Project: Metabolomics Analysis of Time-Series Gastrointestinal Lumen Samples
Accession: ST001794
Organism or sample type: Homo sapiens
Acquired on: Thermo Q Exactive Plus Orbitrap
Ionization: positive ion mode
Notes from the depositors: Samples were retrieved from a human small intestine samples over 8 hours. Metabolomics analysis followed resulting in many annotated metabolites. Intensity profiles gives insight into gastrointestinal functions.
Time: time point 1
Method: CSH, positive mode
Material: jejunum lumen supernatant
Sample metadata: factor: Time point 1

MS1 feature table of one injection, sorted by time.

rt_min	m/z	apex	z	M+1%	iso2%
8.62	210.0591	1.3e5	-	-	-
8.63	196.1787	1.3e5	-	-	-
8.63	448.3517	9.4e4	-	-	-
8.63	391.2996	1.2e5	-	-	-
8.63	385.3802	1.2e5	-	-	-
8.64	218.1522	1.0e5	-	-	-
8.64	592.8336	9.1e4	-	-	-
8.64	353.2674	8.6e4	-	-	-
8.64	450.3428	8.2e4	-	-	-
8.65	214.9571	1.8e5	-	-	-
8.65	213.2288	1.8e5	-	-	-
8.66	214.1095	2.7e5	-	-	-
8.66	431.2390	1.0e5	-	-	-
8.67	360.3249	1.1e5	-	-	-
8.67	350.2553	1.6e5	-	-	-
8.67	321.2606	1.3e5	-	-	-
8.67	432.2402	7.3e4	-	-	-
8.68	378.2991	1.3e5	-	-	-
8.69	258.1507	2.3e5	-	-	-
8.69	297.2631	1.5e5	-	-	-
8.69	130.1631	1.3e5	-	-	-
8.69	158.0367	1.1e5	-	-	-
8.69	284.2785	7.7e4	-	-	-
8.70	214.1129	2.0e5	-	-	-
8.70	214.0644	1.9e5	-	-	-
8.70	400.9043	8.8e4	-	-	-
8.70	199.1697	8.3e4	-	-	-
8.72	214.0676	1.9e5	-	-	-
8.72	196.1198	1.1e5	-	-	-
8.72	198.1349	9.8e4	-	-	-
8.73	152.9477	9.9e4	-	-	-
8.73	227.9561	9.0e4	-	-	-
8.73	196.1807	1.8e5	-	-	-
8.73	236.1685	1.5e5	-	-	-
8.73	624.8497	9.9e4	-	-	-
8.73	534.4534	9.1e4	-	-	-
8.73	312.2546	8.6e4	-	-	-
8.74	181.1704	1.1e5	-	-	-
8.74	215.1506	8.4e4	-	-	-
8.75	161.0074	1.0e5	-	-	-
